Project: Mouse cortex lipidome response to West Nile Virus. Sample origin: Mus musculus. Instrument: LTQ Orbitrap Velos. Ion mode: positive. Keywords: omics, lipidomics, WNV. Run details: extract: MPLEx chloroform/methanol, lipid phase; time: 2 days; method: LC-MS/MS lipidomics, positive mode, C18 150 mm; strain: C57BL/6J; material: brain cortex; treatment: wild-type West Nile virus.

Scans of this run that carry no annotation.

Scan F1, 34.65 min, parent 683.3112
peak 309.293 I=4
peak 385.279 I=2
peak 563.636 I=3
peak 585.566 I=4
peak 620.673 I=2
peak 623.361 I=2
peak 638.468 I=15
peak 664.898 I=7
peak 666.280 I=100

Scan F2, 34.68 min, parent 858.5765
peak 184.055 I=11
peak 207.911 I=6
peak 362.257 I=4
peak 518.333 I=2
peak 524.460 I=12
peak 639.464 I=2
peak 651.531 I=6
peak 662.437 I=3
peak 673.565 I=43
peak 691.670 I=3
peak 760.770 I=6
peak 771.602 I=26
peak 815.290 I=4
peak 822.695 I=15
peak 840.597 I=100
peak 841.773 I=3

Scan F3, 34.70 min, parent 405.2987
peak 113.118 I=11
peak 123.052 I=6
peak 127.096 I=24
peak 141.082 I=42
peak 149.046 I=37
peak 247.127 I=96
peak 261.141 I=42
peak 265.242 I=30
peak 275.158 I=46
peak 289.147 I=100
peak 307.101 I=21
peak 331.174 I=8
peak 342.203 I=12
peak 345.091 I=11
peak 348.154 I=10
peak 359.329 I=8
peak 387.306 I=58
peak 388.242 I=21

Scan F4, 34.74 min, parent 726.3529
peak 339.381 I=3
peak 341.197 I=8
peak 365.275 I=3
peak 416.147 I=3
peak 498.286 I=3
peak 591.647 I=3
peak 600.674 I=3
peak 605.617 I=12
peak 606.530 I=5
peak 626.512 I=4
peak 627.581 I=100
peak 628.658 I=55
peak 641.397 I=3
peak 662.449 I=3
peak 680.733 I=3
peak 707.531 I=8
peak 708.678 I=17
peak 709.422 I=4

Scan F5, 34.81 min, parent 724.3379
peak 368.294 I=10
peak 463.660 I=8
peak 468.496 I=14
peak 573.545 I=8
peak 579.457 I=8
peak 580.688 I=24
peak 581.539 I=9
peak 583.668 I=45
peak 603.664 I=13
peak 620.559 I=9
peak 625.636 I=100
peak 626.617 I=89
peak 639.380 I=13
peak 679.425 I=14
peak 681.560 I=12
peak 705.712 I=22
peak 706.495 I=30
peak 707.602 I=10

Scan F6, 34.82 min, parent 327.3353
peak 98.984 I=100
peak 127.139 I=6
peak 153.070 I=14
peak 153.176 I=6
peak 174.991 I=20
peak 215.071 I=10
peak 220.110 I=7
peak 233.036 I=26
peak 251.046 I=11
peak 295.132 I=5
peak 299.175 I=6

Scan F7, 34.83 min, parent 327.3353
peak 166.174 I=2
peak 175.067 I=12
peak 177.159 I=3
peak 183.172 I=2
peak 184.197 I=3
peak 214.853 I=2
peak 229.213 I=2
peak 239.083 I=3
peak 245.040 I=2
peak 250.991 I=100
peak 253.182 I=3
peak 267.136 I=7
peak 268.300 I=4
peak 281.294 I=22
peak 283.091 I=3
peak 309.188 I=20
peak 310.310 I=2

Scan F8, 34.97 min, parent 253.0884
peak 117.077 I=25
peak 147.005 I=13
peak 175.025 I=34
peak 178.092 I=14
peak 183.172 I=8
peak 192.919 I=6
peak 197.236 I=3
peak 208.203 I=3
peak 209.166 I=7
peak 211.075 I=63
peak 217.249 I=21
peak 235.099 I=100

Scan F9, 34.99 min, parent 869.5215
peak 207.972 I=17
peak 585.510 I=17
peak 662.781 I=28
peak 666.682 I=15
peak 684.708 I=59
peak 697.876 I=15
peak 746.531 I=15
peak 755.524 I=17
peak 771.818 I=37
peak 782.556 I=34
peak 784.605 I=53
peak 785.391 I=18
peak 809.855 I=17
peak 810.584 I=43
peak 811.805 I=29
peak 850.698 I=23
peak 851.708 I=100
peak 866.751 I=16

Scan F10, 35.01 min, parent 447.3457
peak 141.172 I=53
peak 176.111 I=6
peak 221.174 I=5
peak 289.162 I=59
peak 307.192 I=20
peak 332.127 I=6
peak 362.074 I=5
peak 364.198 I=3
peak 373.211 I=7
peak 384.328 I=4
peak 387.047 I=5
peak 391.293 I=11
peak 402.316 I=6
peak 404.385 I=8
peak 415.399 I=3
peak 429.322 I=100
peak 430.360 I=23
peak 431.282 I=21

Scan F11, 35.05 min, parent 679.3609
peak 191.168 I=21
peak 341.304 I=24
peak 385.117 I=18
peak 483.454 I=21
peak 542.842 I=25
peak 591.437 I=26
peak 593.402 I=19
peak 594.298 I=44
peak 606.371 I=60
peak 617.383 I=18
peak 619.629 I=24
peak 621.281 I=91
peak 634.507 I=33
peak 643.734 I=23
peak 660.554 I=68
peak 661.545 I=100
peak 662.541 I=92
peak 663.525 I=40

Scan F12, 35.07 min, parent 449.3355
peak 243.167 I=9
peak 305.735 I=8
peak 310.348 I=6
peak 321.116 I=6
peak 330.316 I=5
peak 363.884 I=5
peak 367.171 I=7
peak 375.213 I=5
peak 389.179 I=11
peak 391.103 I=6
peak 403.715 I=5
peak 404.332 I=16
peak 405.285 I=8
peak 412.346 I=13
peak 417.478 I=5
peak 431.376 I=100
peak 432.319 I=27
peak 433.107 I=10

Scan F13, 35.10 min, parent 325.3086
peak 95.085 I=6
peak 97.101 I=4
peak 103.075 I=1
peak 109.101 I=4
peak 111.116 I=2
peak 123.117 I=3
peak 137.132 I=2
peak 139.111 I=1
peak 235.241 I=2
peak 251.237 I=2
peak 253.252 I=10
peak 271.263 I=59
peak 325.307 I=100

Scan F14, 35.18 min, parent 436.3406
peak 90.087 I=5
peak 98.984 I=100
peak 149.023 I=26
peak 154.122 I=19
peak 155.126 I=8
peak 155.897 I=6
peak 171.149 I=18
peak 172.153 I=10
peak 210.950 I=15
peak 212.213 I=7
peak 212.946 I=10
peak 250.271 I=7
peak 256.218 I=6
peak 312.147 I=5
peak 327.133 I=5
peak 381.313 I=6
peak 390.854 I=6

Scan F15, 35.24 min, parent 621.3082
peak 215.149 I=1
peak 223.001 I=1
peak 239.002 I=1
peak 241.124 I=2
peak 243.115 I=1
peak 271.255 I=3
peak 279.052 I=1
peak 295.124 I=1
peak 321.053 I=1
peak 335.144 I=5
peak 351.206 I=1
peak 377.076 I=3
peak 433.154 I=16
peak 441.281 I=1
peak 453.210 I=2
peak 509.198 I=11
peak 565.224 I=27
peak 621.301 I=100

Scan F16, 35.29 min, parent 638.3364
peak 116.042 I=2
peak 177.893 I=2
peak 189.162 I=2
peak 197.798 I=2
peak 337.025 I=4
peak 393.086 I=9
peak 394.089 I=9
peak 525.179 I=14
peak 526.183 I=34
peak 581.238 I=14
peak 581.897 I=2
peak 582.245 I=100

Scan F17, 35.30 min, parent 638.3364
peak 526.370 I=5
peak 581.281 I=15
peak 582.367 I=100
peak 620.758 I=3

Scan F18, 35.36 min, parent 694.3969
peak 341.407 I=21
peak 437.230 I=17
peak 474.946 I=11
peak 510.194 I=11
peak 513.376 I=11
peak 517.351 I=9
peak 527.470 I=12
peak 551.506 I=100
peak 579.559 I=22
peak 612.929 I=27
peak 621.281 I=97
peak 631.495 I=51
peak 636.751 I=17
peak 637.573 I=16
peak 638.402 I=26
peak 659.116 I=23
peak 676.465 I=24
peak 685.282 I=12

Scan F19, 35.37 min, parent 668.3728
peak 223.052 I=2
peak 272.209 I=3
peak 279.114 I=4
peak 280.118 I=4
peak 335.177 I=3
peak 336.180 I=5
peak 337.183 I=4
peak 434.157 I=3
peak 435.159 I=3
peak 454.126 I=4
peak 455.128 I=5
peak 509.185 I=3
peak 510.188 I=17
peak 511.191 I=27
peak 566.251 I=4
peak 567.254 I=10
peak 622.314 I=12
peak 623.316 I=100

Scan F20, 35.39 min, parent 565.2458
peak 215.080 I=3
peak 241.159 I=4
peak 271.156 I=11
peak 279.048 I=6
peak 335.150 I=18
peak 453.096 I=7
peak 509.177 I=100

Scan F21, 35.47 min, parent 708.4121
peak 442.419 I=22
peak 489.822 I=100
peak 493.290 I=50
peak 499.520 I=33
peak 610.600 I=18
peak 651.645 I=64
peak 689.903 I=52

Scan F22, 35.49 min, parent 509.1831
peak 222.998 I=12
peak 279.111 I=9
peak 397.068 I=4
peak 453.121 I=100

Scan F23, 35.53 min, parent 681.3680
peak 219.190 I=30
peak 435.356 I=69
peak 500.599 I=100
peak 611.462 I=62
peak 622.378 I=42
peak 642.522 I=70
peak 662.587 I=59
peak 663.654 I=67

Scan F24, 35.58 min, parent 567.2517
peak 215.146 I=4
peak 224.128 I=4
peak 280.125 I=5
peak 296.074 I=3
peak 313.392 I=2
peak 335.342 I=3
peak 336.225 I=7
peak 337.235 I=8
peak 377.138 I=5
peak 378.200 I=3
peak 379.105 I=9
peak 454.245 I=10
peak 509.497 I=3
peak 510.357 I=11
peak 511.231 I=100
peak 512.262 I=3
peak 549.359 I=2
peak 567.257 I=52

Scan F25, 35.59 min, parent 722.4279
peak 263.218 I=36
peak 265.973 I=15
peak 341.373 I=24
peak 364.771 I=15
peak 382.265 I=29
peak 402.393 I=21
peak 453.140 I=31
peak 465.163 I=39
peak 478.550 I=51
peak 505.296 I=44
peak 577.574 I=36
peak 624.137 I=48
peak 624.790 I=100
peak 642.552 I=59
peak 662.313 I=33
peak 663.637 I=25
peak 677.568 I=93
peak 704.975 I=29

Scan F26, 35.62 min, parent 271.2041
peak 121.103 I=10
peak 131.118 I=5
peak 145.087 I=2
peak 159.161 I=25
peak 160.052 I=10
peak 173.024 I=4
peak 201.124 I=9
peak 215.099 I=100
peak 243.306 I=6

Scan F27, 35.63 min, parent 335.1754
peak 158.986 I=3
peak 193.030 I=2
peak 197.097 I=4
peak 199.192 I=3
peak 205.114 I=3
peak 213.144 I=7
peak 215.062 I=7
peak 223.064 I=21
peak 243.151 I=38
peak 253.072 I=4
peak 271.109 I=49
peak 277.221 I=8
peak 279.112 I=100
peak 281.222 I=9
peak 283.145 I=5
peak 305.176 I=3

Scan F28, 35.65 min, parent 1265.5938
peak 643.452 I=48
peak 644.403 I=100
peak 645.326 I=89

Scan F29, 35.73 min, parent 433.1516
peak 159.192 I=2
peak 205.112 I=2
peak 215.191 I=10
peak 223.094 I=9
peak 245.031 I=13
peak 279.082 I=32
peak 321.016 I=40
peak 335.272 I=4
peak 377.094 I=100
peak 378.142 I=5

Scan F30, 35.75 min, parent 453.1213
peak 222.999 I=27
peak 241.117 I=3
peak 279.094 I=7
peak 397.048 I=100
peak 398.059 I=3
